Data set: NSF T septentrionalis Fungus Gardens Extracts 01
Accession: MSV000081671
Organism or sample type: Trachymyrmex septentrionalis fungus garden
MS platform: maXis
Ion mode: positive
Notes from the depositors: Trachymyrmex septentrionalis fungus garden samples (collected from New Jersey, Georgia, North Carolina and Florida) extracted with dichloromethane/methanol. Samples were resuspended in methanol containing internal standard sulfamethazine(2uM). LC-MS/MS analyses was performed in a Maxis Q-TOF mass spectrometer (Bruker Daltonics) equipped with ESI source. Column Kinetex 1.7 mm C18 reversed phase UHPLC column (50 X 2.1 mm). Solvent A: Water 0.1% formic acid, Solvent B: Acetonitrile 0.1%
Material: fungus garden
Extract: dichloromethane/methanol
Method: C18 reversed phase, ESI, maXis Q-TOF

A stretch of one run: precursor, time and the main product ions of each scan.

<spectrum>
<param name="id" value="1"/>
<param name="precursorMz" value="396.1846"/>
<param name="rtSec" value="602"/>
<mz_array>394.344 316.264 312.327 270.277 260.196 201.961 200.972 199.965 166.987</mz_array>
<intensity_array>45 4 11 3 4 15 11 100 5</intensity_array>
</spectrum>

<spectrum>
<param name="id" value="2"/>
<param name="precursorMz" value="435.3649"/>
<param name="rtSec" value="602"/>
<mz_array>435.364 433.348 432.343 415.334 385.384 384.369 340.319 287.270 283.262 275.274 269.222 261.256 248.245 247.238 245.224 241.163 233.224 231.215 217.192 205.199 203.179 177.168</mz_array>
<intensity_array>100 56 3 4 7 3 3 4 8 3 3 4 4 4 3 3 4 3 5 5 5 4</intensity_array>
</spectrum>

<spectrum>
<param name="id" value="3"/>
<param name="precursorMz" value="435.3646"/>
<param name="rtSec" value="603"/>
<mz_array>435.364 433.448 433.349 432.353 387.394 385.381 383.364 340.323 315.299 301.290 288.281 283.264 247.242 233.223 217.197 207.209 205.194 203.180 199.148 189.163 187.141 177.161</mz_array>
<intensity_array>100 6 49 2 3 7 9 6 3 3 2 8 5 3 2 2 5 3 2 3 2 4</intensity_array>
</spectrum>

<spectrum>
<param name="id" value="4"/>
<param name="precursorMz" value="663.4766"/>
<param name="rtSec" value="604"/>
<mz_array>661.486 660.502 603.491 553.361 552.349 390.371 387.326 369.310 362.342 352.292 351.301 334.198 319.168 304.233 303.233 258.228 257.228 251.109 245.130 233.157 227.204 193.123</mz_array>
<intensity_array>24 19 10 13 23 13 10 25 11 14 29 13 15 23 100 38 94 14 11 12 20 20</intensity_array>
</spectrum>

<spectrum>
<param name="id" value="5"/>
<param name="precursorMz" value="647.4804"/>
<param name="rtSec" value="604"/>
<mz_array>645.457 509.453 415.179 388.231 321.186 319.168 275.142 268.138 251.111 238.135 231.114 227.184 227.106 225.092 215.178 213.166 212.084 211.073 199.074 197.137 188.083 187.076</mz_array>
<intensity_array>98 25 23 20 18 44 17 20 26 22 17 19 100 82 24 18 18 29 22 19 18 76</intensity_array>
</spectrum>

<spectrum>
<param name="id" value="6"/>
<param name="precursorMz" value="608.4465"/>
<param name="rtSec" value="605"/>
<mz_array>608.450 606.572 606.468 606.406 605.395 592.456 548.453 534.455 528.284 440.333 400.355 372.283 353.319 343.338 308.343 308.288 272.235 257.227 257.191 244.129 243.210 189.162</mz_array>
<intensity_array>28 15 13 100 41 12 12 12 18 12 13 13 13 11 11 28 12 19 12 19 12 12</intensity_array>
</spectrum>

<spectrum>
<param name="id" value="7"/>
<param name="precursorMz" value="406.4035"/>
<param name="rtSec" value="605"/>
<mz_array>406.401 404.394 404.323 359.371 357.352 328.269 325.330 324.325 289.294 267.214 253.252 247.244 241.198 237.226 234.229 230.158 226.217 213.165 201.164 191.180 181.152 167.990</mz_array>
<intensity_array>100 45 24 20 9 7 19 26 12 7 9 9 7 8 12 7 7 8 20 7 8 7</intensity_array>
</spectrum>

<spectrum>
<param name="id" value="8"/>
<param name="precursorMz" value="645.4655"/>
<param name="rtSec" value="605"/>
<mz_array>643.509 643.453 541.446 493.307 333.181 319.162 317.192 280.266 265.127 257.227 255.208 253.128 251.108 249.126 239.110 227.107 225.094 215.183 201.037 197.134 187.150 187.074</mz_array>
<intensity_array>48 32 29 35 31 44 28 27 37 48 26 38 31 30 38 64 100 44 28 47 41 80</intensity_array>
</spectrum>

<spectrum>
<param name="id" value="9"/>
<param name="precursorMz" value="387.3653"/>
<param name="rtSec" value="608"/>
<mz_array>387.364 385.344 385.270 375.147 373.157 356.249 346.251 344.223 324.332 308.292 306.274 290.193 281.228 281.068 265.244 265.156 259.057 254.108 243.162 219.175 183.000 177.174</mz_array>
<intensity_array>100 24 17 12 11 14 17 12 11 35 22 17 10 15 10 11 17 11 14 10 18 16</intensity_array>
</spectrum>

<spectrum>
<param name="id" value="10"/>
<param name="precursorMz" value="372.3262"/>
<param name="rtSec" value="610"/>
<mz_array>372.326 370.397 370.314 370.258 369.391 333.242 312.324 291.250 290.248 289.154 274.206 271.202 259.210 219.166 218.158 204.138 202.123 201.962 201.201 190.122 187.111</mz_array>
<intensity_array>100 2 3 2 3 1 1 6 18 1 2 1 1 1 1 1 1 1 1 1 1</intensity_array>
</spectrum>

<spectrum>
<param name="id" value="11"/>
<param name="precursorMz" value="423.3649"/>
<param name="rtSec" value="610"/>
<mz_array>423.366 421.349 420.333 374.383 373.380 371.366 329.319 277.284 263.272 261.258 258.226 257.225 245.263 233.126 215.175 203.177 201.166 191.180 177.160 169.988 168.995 167.994</mz_array>
<intensity_array>100 41 5 5 11 5 5 6 5 7 15 16 5 5 7 5 17 7 7 9 11 5</intensity_array>
</spectrum>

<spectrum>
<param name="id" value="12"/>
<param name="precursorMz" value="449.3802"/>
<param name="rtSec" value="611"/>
<mz_array>449.380 447.366 446.446 446.363 431.363 399.393 398.372 397.384 337.349 315.307 287.281 282.228 281.225 262.261 261.258 259.243 246.241 231.212 205.196 189.161 177.159 167.993</mz_array>
<intensity_array>100 76 6 7 3 4 4 8 3 5 4 4 4 3 4 4 3 5 6 6 3 4</intensity_array>
</spectrum>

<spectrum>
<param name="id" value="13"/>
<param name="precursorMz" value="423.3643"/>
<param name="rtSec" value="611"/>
<mz_array>423.364 421.348 405.289 373.386 372.381 368.250 340.362 317.320 314.066 299.162 291.304 278.283 277.297 261.260 257.227 247.242 247.162 219.214 217.163 201.160 189.167 168.003</mz_array>
<intensity_array>100 40 4 9 6 4 4 5 4 5 6 5 5 5 17 6 5 4 5 13 5 4</intensity_array>
</spectrum>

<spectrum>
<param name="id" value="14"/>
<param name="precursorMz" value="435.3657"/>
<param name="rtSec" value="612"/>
<mz_array>435.367 433.451 433.350 432.361 387.395 386.385 385.385 383.371 368.386 352.261 315.305 275.268 273.253 263.266 245.235 233.224 221.228 215.180 205.191 193.194 177.165 167.995</mz_array>
<intensity_array>100 8 37 4 7 12 12 7 5 7 5 8 4 4 4 6 4 5 4 6 4 8</intensity_array>
</spectrum>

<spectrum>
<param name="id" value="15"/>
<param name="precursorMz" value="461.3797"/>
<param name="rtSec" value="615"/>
<mz_array>461.380 459.364 458.469 458.352 441.363 413.417 412.392 411.401 410.385 409.380 394.406 323.240 300.267 293.228 270.280 233.231 231.123 217.195 205.198 203.087 189.070 177.164</mz_array>
<intensity_array>100 50 3 4 3 4 4 6 6 7 4 4 3 4 4 3 4 4 4 4 5 3</intensity_array>
</spectrum>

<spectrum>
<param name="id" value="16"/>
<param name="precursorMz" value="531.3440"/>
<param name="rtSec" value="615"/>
<mz_array>529.462 529.431 514.471 488.468 485.328 447.354 391.204 366.366 365.358 364.357 363.290 362.281 347.232 310.311 285.294 285.128 284.296 283.275 265.083 251.053 233.114 213.106</mz_array>
<intensity_array>6 7 4 3 3 5 4 3 22 100 6 5 5 4 13 4 55 6 5 3 3 3</intensity_array>
</spectrum>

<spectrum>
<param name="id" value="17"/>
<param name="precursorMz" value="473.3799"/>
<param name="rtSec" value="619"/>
<mz_array>473.379 471.458 471.364 470.432 470.352 432.238 423.406 404.242 383.367 315.303 315.229 306.236 304.216 285.257 243.213 234.127 231.212 229.199 203.179 201.161 196.126 191.183</mz_array>
<intensity_array>100 5 53 4 6 12 4 16 3 4 4 8 4 6 4 5 3 4 5 8 4 5</intensity_array>
</spectrum>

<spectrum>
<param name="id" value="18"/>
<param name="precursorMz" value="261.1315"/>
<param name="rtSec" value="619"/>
<mz_array>261.132 259.227 245.097 219.059 193.072 192.092 179.069 174.127</mz_array>
<intensity_array>100 14 13 11 16 13 11 12</intensity_array>
</spectrum>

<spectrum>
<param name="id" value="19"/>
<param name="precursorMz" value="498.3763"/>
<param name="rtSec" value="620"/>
<mz_array>496.469 496.360 495.477 495.357 484.433 389.239 372.277 332.245 330.312 330.230 266.288 248.222 241.105 236.128 225.163 223.114 215.186 208.124 207.118 201.163 197.140 179.085</mz_array>
<intensity_array>10 40 7 11 7 5 5 5 5 9 5 5 21 5 6 14 5 10 100 5 5 6</intensity_array>
</spectrum>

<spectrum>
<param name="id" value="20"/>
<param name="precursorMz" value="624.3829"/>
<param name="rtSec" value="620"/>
<mz_array>624.383 622.528 622.459 622.030 621.435 566.340 546.330 439.204 362.350 324.286 308.293 304.234 303.228 302.217 285.223 280.261 263.128 258.226 257.226 213.075 193.121 187.153</mz_array>
<intensity_array>100 2 2 4 2 2 4 2 2 3 6 3 6 2 3 3 2 2 14 2 4 2</intensity_array>
</spectrum>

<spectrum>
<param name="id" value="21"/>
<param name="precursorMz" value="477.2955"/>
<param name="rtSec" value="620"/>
<mz_array>475.396 474.381 433.245 432.235 406.244 405.246 404.244 355.342 352.377 328.313 310.314 288.263 243.172 236.163 234.978 225.113 224.165 217.194 206.159 185.179 168.999 167.997</mz_array>
<intensity_array>98 22 8 76 23 32 100 7 7 9 16 7 7 8 9 11 9 9 7 7 7 13</intensity_array>
</spectrum>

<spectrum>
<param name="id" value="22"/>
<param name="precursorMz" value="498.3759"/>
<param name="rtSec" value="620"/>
<mz_array>498.372 496.485 496.365 495.481 445.428 413.343 306.224 287.181 285.173 235.177 217.195 208.124 207.118 205.103</mz_array>
<intensity_array>9 4 9 4 3 3 3 3 4 3 4 15 100 3</intensity_array>
</spectrum>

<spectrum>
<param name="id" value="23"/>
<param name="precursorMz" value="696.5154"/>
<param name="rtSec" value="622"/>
<mz_array>694.496 693.612 579.517 573.037 552.506 551.510 509.446 361.330 360.329 327.232 327.085 321.286 308.295 282.280 271.151 263.230 255.212 239.234 225.097 199.074 185.132 173.133</mz_array>
<intensity_array>20 29 19 21 79 29 20 37 23 100 21 18 35 34 32 19 63 20 19 26 30 80</intensity_array>
</spectrum>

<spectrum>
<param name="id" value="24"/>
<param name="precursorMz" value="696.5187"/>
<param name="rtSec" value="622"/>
<mz_array>694.532 693.609 693.501 680.668 553.511 552.512 551.502 522.380 521.392 509.457 447.311 406.306 327.234 299.166 285.213 271.151 255.214 251.103 227.178 217.056 215.176 173.135</mz_array>
<intensity_array>27 28 23 22 26 56 49 20 22 35 30 21 99 19 20 44 41 30 24 22 20 100</intensity_array>
</spectrum>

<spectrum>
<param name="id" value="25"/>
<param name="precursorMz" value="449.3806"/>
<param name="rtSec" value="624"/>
<mz_array>449.381 447.455 447.364 446.433 400.409 399.396 398.379 397.392 318.330 315.302 312.297 311.294 247.240 245.233 233.227 219.212 217.164 216.139 205.191 191.175 187.148 177.167</mz_array>
<intensity_array>100 4 64 4 6 19 5 5 5 6 5 13 4 4 9 6 5 5 5 4 4 4</intensity_array>
</spectrum>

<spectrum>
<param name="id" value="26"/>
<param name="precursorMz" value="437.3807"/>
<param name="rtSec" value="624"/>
<mz_array>437.379 435.368 434.438 434.341 388.396 385.392 354.281 331.331 301.288 301.259 291.305 259.210 258.208 249.257 245.195 231.222 230.194 220.212 217.160 186.137 169.985 169.002</mz_array>
<intensity_array>100 72 7 12 7 8 11 7 8 7 6 8 6 5 6 6 5 5 6 5 5 6</intensity_array>
</spectrum>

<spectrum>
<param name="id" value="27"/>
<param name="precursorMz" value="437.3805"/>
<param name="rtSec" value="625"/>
<mz_array>437.380 435.364 434.466 388.408 387.401 386.377 362.250 354.375 339.200 321.341 301.285 289.293 258.216 254.185 252.184 233.228 205.195 201.126 199.144 191.183 180.096 177.160</mz_array>
<intensity_array>100 45 7 4 12 7 8 7 4 5 4 11 4 4 5 5 9 4 4 5 4 5</intensity_array>
</spectrum>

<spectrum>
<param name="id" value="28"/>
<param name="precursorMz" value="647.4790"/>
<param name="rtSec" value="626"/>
<mz_array>645.460 589.444 587.427 565.401 535.323 475.289 364.358 349.212 319.165 309.298 308.295 265.125 243.209 239.178 225.093 215.050 213.078 211.058 209.090 199.145 195.063 177.167</mz_array>
<intensity_array>59 26 26 37 55 34 30 23 38 32 100 30 40 24 52 42 58 30 26 31 33 25</intensity_array>
</spectrum>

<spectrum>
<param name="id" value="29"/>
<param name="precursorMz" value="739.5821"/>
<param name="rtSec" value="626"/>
<mz_array>737.469 736.463 576.281 438.282 326.160 309.150 308.149 307.138 306.140 305.225 290.138 288.121 280.155 263.147 262.145 255.209 251.091 244.134 234.146 230.166 216.140 183.124</mz_array>
<intensity_array>8 4 4 3 11 8 100 3 7 4 20 5 5 6 16 4 11 8 4 3 4 4</intensity_array>
</spectrum>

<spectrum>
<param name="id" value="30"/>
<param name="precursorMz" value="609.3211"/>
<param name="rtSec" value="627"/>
<mz_array>607.333 444.126 443.336 443.137 442.335 442.139 359.161 336.326 310.312 308.294 294.282 279.212 271.249 263.241 257.230 246.234 245.227 243.213 225.201 195.168 190.171 189.030</mz_array>
<intensity_array>11 14 26 21 100 50 10 12 35 49 19 10 10 48 15 17 68 11 11 13 11 10</intensity_array>
</spectrum>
